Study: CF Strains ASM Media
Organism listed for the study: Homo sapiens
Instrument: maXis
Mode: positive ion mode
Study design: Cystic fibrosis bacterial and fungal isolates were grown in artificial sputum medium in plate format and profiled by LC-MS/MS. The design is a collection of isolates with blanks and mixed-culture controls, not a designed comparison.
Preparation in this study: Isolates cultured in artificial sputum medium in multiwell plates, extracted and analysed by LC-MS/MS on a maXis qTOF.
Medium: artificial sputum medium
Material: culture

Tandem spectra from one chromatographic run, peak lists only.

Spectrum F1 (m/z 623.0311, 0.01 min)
strong (>30%): 393.967 455.989 477.991 540.004 558.020 623.033
medium (5-30%): 162.026 164.962 211.060 225.998 288.935 291.938 311.945 312.024 351.954 411.985 413.977 415.971 457.983 475.992 541.005 620.216

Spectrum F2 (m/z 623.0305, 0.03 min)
strong (>30%): 477.984 540.005 558.016 623.035
medium (5-30%): 125.993 146.006 179.968 287.939 308.665 329.954 331.956 351.966 353.967 393.982 412.903 413.978 425.856 475.997 479.007 484.854 495.995 541.013

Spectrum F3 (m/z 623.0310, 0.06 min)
strong (>30%): 477.985 540.008 623.032
medium (5-30%): 208.966 272.057 289.940 329.961 333.132 351.957 352.948 353.958 373.969 391.963 393.973 411.979 413.981 416.961 455.986 457.977 475.994 541.021 558.019

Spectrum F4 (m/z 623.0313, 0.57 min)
strong (>30%): 415.980 455.992 477.994 540.007 558.018 623.034
medium (5-30%): 192.980 265.141 268.925 290.007 311.954 331.953 333.946 351.958 353.946 393.968 413.977 416.955 457.989 475.989 494.002 559.018

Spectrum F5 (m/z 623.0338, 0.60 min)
strong (>30%): 475.992 477.987 540.006 558.013 623.031
medium (5-30%): 125.997 169.959 204.974 232.923 250.024 264.032 311.954 334.930 353.949 370.922 373.963 393.975 395.964 413.974 415.979 455.996 541.005

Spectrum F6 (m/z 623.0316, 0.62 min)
strong (>30%): 477.988 540.009 558.012 623.037
medium (5-30%): 99.993 207.967 234.969 267.942 289.941 331.953 332.940 354.934 395.951 413.989 415.980 455.984 475.998 478.989 494.007 539.873 559.011 560.028

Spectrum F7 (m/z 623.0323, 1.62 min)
strong (>30%): 540.005 623.034
medium (5-30%): 163.001 168.003 269.937 287.993 290.939 331.955 332.954 351.953 352.943 393.968 394.066 394.985 415.978 455.989 457.985 475.994 476.997 477.992 558.021 619.845

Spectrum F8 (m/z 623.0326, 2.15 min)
strong (>30%): 477.985 540.005 558.021 623.032
medium (5-30%): 131.957 139.990 228.972 234.997 267.942 268.952 288.938 311.848 331.955 333.951 351.960 353.954 393.971 395.976 415.975 455.991 459.165 541.018

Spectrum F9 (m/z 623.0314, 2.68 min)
strong (>30%): 287.942 331.957 393.962 455.994 476.006 540.004 541.012 558.012 623.033
medium (5-30%): 140.070 188.074 247.932 269.957 286.685 312.927 351.956 415.974 465.045 477.983 540.100 558.131 617.709

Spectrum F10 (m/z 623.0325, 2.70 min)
strong (>30%): 393.959 415.965 455.985 475.999 477.989 540.005 558.016 623.034
medium (5-30%): 171.076 186.966 202.053 207.987 229.966 287.944 289.945 353.946 354.961 413.975 430.026 464.934 476.991 526.726

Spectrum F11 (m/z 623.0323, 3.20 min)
strong (>30%): 477.990 540.010 623.033
medium (5-30%): 125.996 270.980 274.931 289.953 323.962 331.954 353.958 391.978 393.972 395.974 396.339 415.966 455.986 474.260 475.013 475.990 518.311 541.004 558.019

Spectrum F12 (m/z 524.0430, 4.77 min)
strong (>30%): 389.078
medium (5-30%): 194.014 202.109 219.030 229.197 233.077 245.061 261.127 265.054 273.060 287.025 293.096 294.209 301.058 302.958 321.088 333.212 349.201 360.340 361.090 407.078 455.191

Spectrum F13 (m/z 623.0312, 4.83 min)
strong (>30%): 393.967 416.955 455.988 477.993 540.004 541.008 623.034
medium (5-30%): 116.071 188.000 206.974 270.980 304.139 311.943 351.963 352.949 354.938 366.178 413.976 415.973 475.993 494.017 619.964

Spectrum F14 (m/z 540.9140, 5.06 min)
strong (>30%): 210.065 352.946 354.946 379.034 381.031 540.915
medium (5-30%): 96.922 153.000 179.212 182.070 200.955 202.951 211.067 217.168 258.912 274.036 299.114 380.037 381.078 442.928 525.034 538.919

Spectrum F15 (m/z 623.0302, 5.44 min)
strong (>30%): 186.960 354.934 455.982 477.988 540.007 558.014
medium (5-30%): 133.971 181.103 288.252 290.006 290.925 291.938 310.996 373.076 373.948 386.694 409.158 411.249 415.977 417.980 479.990 497.977

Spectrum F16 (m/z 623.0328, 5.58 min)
strong (>30%): 540.010 621.417 623.033
medium (5-30%): 125.009 125.993 168.008 238.981 254.942 289.963 291.953 292.929 393.980 394.974 415.971 454.992 455.979 458.003 474.766 475.993 477.989 540.998 558.019

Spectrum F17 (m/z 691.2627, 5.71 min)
strong (>30%): 409.160
medium (5-30%): 151.006 277.153 289.104 296.930 303.190 308.177 377.231 393.151 406.121 410.167 410.459 411.165 427.178 469.703 481.111 484.675 488.925 507.251 512.984 534.795 630.956

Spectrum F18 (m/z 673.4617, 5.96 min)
strong (>30%): 341.207 359.216 360.218
medium (5-30%): 221.120 234.168 249.791 260.160 273.696 319.189 330.127 337.236 342.216 345.094 352.657 355.245 359.340 361.232 376.972 377.206 378.244 457.297 673.455

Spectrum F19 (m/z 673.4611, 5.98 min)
strong (>30%): 341.205 342.210 359.215
medium (5-30%): 117.092 233.184 235.780 250.052 317.199 318.216 326.906 338.230 341.139 343.213 357.185 357.210 360.224 361.215 447.286 525.176 562.039 618.999 639.427

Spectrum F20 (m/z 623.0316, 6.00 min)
strong (>30%): 411.983 477.997 540.005 623.029
medium (5-30%): 189.117 247.935 289.946 291.950 292.929 298.181 309.204 351.963 370.956 394.980 413.984 414.986 415.979 457.979 475.997 541.004 559.024 621.420

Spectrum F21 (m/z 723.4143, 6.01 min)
strong (>30%): 409.171
medium (5-30%): 184.082 191.186 250.952 260.989 286.887 335.208 337.237 338.238 339.174 386.968 393.186 404.692 406.730 410.173 413.251 453.195 454.191 507.036 518.075 537.999 707.372

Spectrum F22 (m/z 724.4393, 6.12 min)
strong (>30%): 437.193 438.197
medium (5-30%): 312.194 439.202
weak (<5%): 136.083 206.979 230.119 266.869 283.079 296.201 311.302 313.203 438.050 439.363 440.902 453.150 473.827 511.122 605.547 643.046 654.082 722.478

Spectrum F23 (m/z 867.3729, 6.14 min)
strong (>30%): 453.167
medium (5-30%): 390.362 425.897 437.192 454.170 455.168 455.230 456.171
weak (<5%): 267.119 312.800 332.794 415.217 433.082 435.252 444.105 453.081 456.817 457.850 605.544 752.103 848.143 849.261

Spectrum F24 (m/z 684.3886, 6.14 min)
strong (>30%): 270.185
medium (5-30%): 136.057 149.135 252.974 255.246 268.171 269.169 269.193 271.185 272.190 297.986 363.198 437.190 438.196
weak (<5%): 210.088 239.178 251.065 370.971 400.668 485.967 507.202 622.037

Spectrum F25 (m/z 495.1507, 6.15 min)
strong (>30%): 437.195
medium (5-30%): 97.044 133.099 143.001 145.047 189.987 226.973 267.100 268.994 273.111 286.183 290.162 327.176 349.008 391.254 403.090 403.178 409.159 437.268 438.198 439.207 448.216

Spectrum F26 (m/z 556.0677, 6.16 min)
strong (>30%): 421.103
medium (5-30%): 70.976 191.083 231.029 233.069 241.064 249.035 285.084 286.181 302.061 319.073 329.055 331.030 333.084 347.070 357.052 361.085 362.089 389.082 421.167 422.104 437.195

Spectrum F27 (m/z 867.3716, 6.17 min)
strong (>30%): 453.167 454.172
medium (5-30%): 80.951 151.010 229.011 245.089 338.243 368.800 425.233 437.195 438.239 454.500 455.168 456.162 523.287 530.414 549.331 666.387 705.634 736.916 772.072 850.113

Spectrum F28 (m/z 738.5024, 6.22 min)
strong (>30%): 437.195
medium (5-30%): 115.075 179.015 184.073 202.121 217.769 244.094 245.117 278.140 309.347 311.125 311.245 324.153 437.282 438.192 550.926 587.197 597.036 612.099 616.282 659.089 738.513

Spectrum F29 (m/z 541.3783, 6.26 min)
strong (>30%): 270.185 271.189 272.201
medium (5-30%): 273.204
weak (<5%): 129.107 139.988 142.993 202.992 229.818 241.754 266.220 268.173 270.747 271.114 272.138 272.238 274.153 274.207 415.172

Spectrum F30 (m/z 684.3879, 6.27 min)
strong (>30%): 270.185 272.200 273.204
medium (5-30%): 109.105 136.912 148.001 207.019 245.148 271.189 291.165 370.983 385.159 413.258 439.176 472.883 495.120 524.010 540.011 554.997 558.976 624.992 644.983
